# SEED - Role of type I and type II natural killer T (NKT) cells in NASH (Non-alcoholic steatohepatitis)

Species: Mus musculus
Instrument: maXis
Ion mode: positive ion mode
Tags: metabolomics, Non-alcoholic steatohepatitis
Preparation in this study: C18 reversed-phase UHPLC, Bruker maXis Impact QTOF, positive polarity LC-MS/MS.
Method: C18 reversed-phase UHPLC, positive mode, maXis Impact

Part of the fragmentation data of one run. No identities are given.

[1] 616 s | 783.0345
87.0457 ... 100 | 145.0836 ... 13 | 203.1259 ... 32 | 319.2082 ... 13 | 417.2512 ... 12 | 762.5151 ... 14 | 781.2850 ... 11

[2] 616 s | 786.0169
87.0452 ... 9 | 203.1272 ... 6 | 261.1669 ... 4 | 762.5080 ... 4 | 782.8478 ... 3 | 783.5399 ... 5 | 786.0162 ... 100

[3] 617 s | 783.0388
87.0450 ... 100 | 175.1327 ... 19 | 203.1288 ... 49 | 356.0663 ... 16 | 357.0648 ... 14 | 725.1506 ... 14 | 781.1860 ... 70

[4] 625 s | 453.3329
184.8875 ... 12 | 187.0367 ... 100 | 188.0412 ... 8 | 453.3326 ... 13

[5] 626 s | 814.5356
87.0440 ... 21 | 145.0883 ... 3 | 203.1294 ... 8 | 258.1662 ... 3 | 261.1609 ... 3 | 457.2755 ... 2 | 792.0355 ... 2 | 812.5614 ... 3 | 814.5340 ... 100

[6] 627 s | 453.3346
184.8900 ... 8 | 187.0353 ... 100 | 188.0398 ... 13 | 453.3322 ... 15

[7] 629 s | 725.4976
87.0427 ... 9 | 117.0920 ... 6 | 157.1206 ... 8 | 184.8911 ... 9 | 226.9497 ... 6 | 380.2518 ... 6 | 400.2599 ... 5 | 409.2745 ... 5 | 438.2855 ... 11 | 438.7897 ... 8 | 447.2920 ... 10 | 467.3128 ... 14 | 467.8199 ... 5 | 505.3277 ... 7 | 525.8647 ... 7 | 554.3828 ... 6 | 563.3773 ... 9 | 679.4465 ... 8 | 725.5004 ... 100

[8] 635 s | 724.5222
87.0462 ... 88 | 117.0903 ... 46 | 157.1235 ... 73 | 175.1328 ... 58 | 186.1217 ... 48 | 216.9202 ... 80 | 380.2452 ... 52 | 409.2669 ... 60 | 409.7695 ... 52 | 438.2823 ... 81 | 438.7856 ... 52 | 447.2913 ... 100 | 496.3314 ... 70 | 554.3792 ... 52 | 587.5453 ... 58 | 679.4546 ... 58

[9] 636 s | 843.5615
87.0450 ... 15 | 145.0853 ... 3 | 175.1359 ... 3 | 200.1186 ... 4 | 203.1272 ... 5 | 475.2791 ... 3 | 840.8955 ... 3 | 841.5830 ... 3 | 843.5571 ... 100

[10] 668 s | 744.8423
87.0445 ... 6 | 99.0804 ... 5 | 117.0883 ... 5 | 158.9622 ... 6 | 175.1326 ... 5 | 176.1337 ... 4 | 215.1470 ... 5 | 226.9515 ... 7 | 351.2260 ... 4 | 380.2400 ... 6 | 389.2495 ... 7 | 409.2650 ... 7 | 438.2869 ... 8 | 447.2884 ... 8 | 467.3110 ... 8 | 467.8085 ... 9 | 496.3297 ... 10 | 503.3158 ... 4 | 505.3318 ... 9 | 545.3734 ... 4 | 554.3750 ... 5 | 563.3747 ... 8 | 583.3965 ... 6 | 679.4645 ... 7 | 737.5062 ... 8 | 744.8467 ... 100

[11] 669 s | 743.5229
87.0450 ... 80 | 117.0902 ... 44 | 158.9646 ... 61 | 203.1286 ... 46 | 226.9506 ... 84 | 304.9808 ... 41 | 351.2178 ... 65 | 409.2627 ... 50 | 409.7711 ... 50 | 410.2717 ... 41 | 438.2864 ... 60 | 438.7917 ... 61 | 447.2933 ... 80 | 467.3081 ... 100 | 496.8379 ... 62 | 505.3404 ... 60 | 525.3501 ... 74 | 563.3694 ... 60 | 583.8922 ... 42 | 621.4238 ... 47 | 679.4636 ... 64 | 737.4947 ... 42 | 741.3862 ... 45

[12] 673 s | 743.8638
87.0456 ... 50 | 99.0819 ... 42 | 117.0936 ... 39 | 157.1051 ... 38 | 158.9659 ... 42 | 226.9509 ... 68 | 243.9436 ... 45 | 273.1913 ... 58 | 313.2024 ... 58 | 380.2442 ... 73 | 409.2693 ... 100 | 438.2909 ... 47 | 447.2962 ... 63 | 467.3061 ... 36 | 467.8069 ... 41 | 468.3151 ... 38 | 496.3300 ... 81 | 505.3350 ... 49 | 525.3496 ... 84 | 526.3524 ... 39 | 554.3830 ... 56 | 563.3701 ... 48 | 621.4061 ... 38 | 679.4607 ... 67 | 737.4937 ... 39 | 738.5035 ... 48

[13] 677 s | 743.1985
157.1038 ... 61 | 157.1226 ... 44 | 158.9630 ... 66 | 226.9462 ... 86 | 409.2677 ... 56 | 438.2941 ... 100 | 438.7834 ... 44 | 467.3062 ... 49 | 467.8098 ... 94 | 505.3409 ... 69 | 554.8629 ... 53 | 583.4009 ... 45 | 583.8952 ... 53 | 679.4492 ... 55 | 680.4737 ... 47 | 737.4863 ... 67

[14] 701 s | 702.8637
90.9779 ... 14 | 158.9620 ... 27 | 197.9745 ... 4 | 216.9189 ... 5 | 226.9514 ... 100 | 227.9525 ... 7 | 294.9380 ... 5 | 362.9287 ... 16 | 430.9086 ... 7 | 699.4500 ... 9

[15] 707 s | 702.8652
90.9781 ... 12 | 158.9624 ... 28 | 226.9512 ... 100 | 294.9395 ... 9 | 362.9267 ... 7 | 430.9167 ... 4 | 567.4724 ... 5 | 568.4704 ... 5 | 699.3782 ... 4 | 699.4482 ... 5 | 700.8074 ... 4

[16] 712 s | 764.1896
87.0451 ... 5 | 90.9766 ... 7 | 101.0723 ... 5 | 117.0905 ... 6 | 158.9648 ... 7 | 216.9214 ... 4 | 226.9517 ... 30 | 380.2544 ... 6 | 389.2478 ... 5 | 400.2675 ... 4 | 409.2642 ... 12 | 438.2855 ... 14 | 467.3069 ... 8 | 496.3333 ... 6 | 496.8347 ... 7 | 497.3453 ... 5 | 505.3243 ... 5 | 525.3527 ... 6 | 525.8465 ... 4 | 563.3783 ... 6 | 679.4609 ... 8 | 737.5013 ... 4 | 762.5076 ... 6 | 764.1906 ... 100
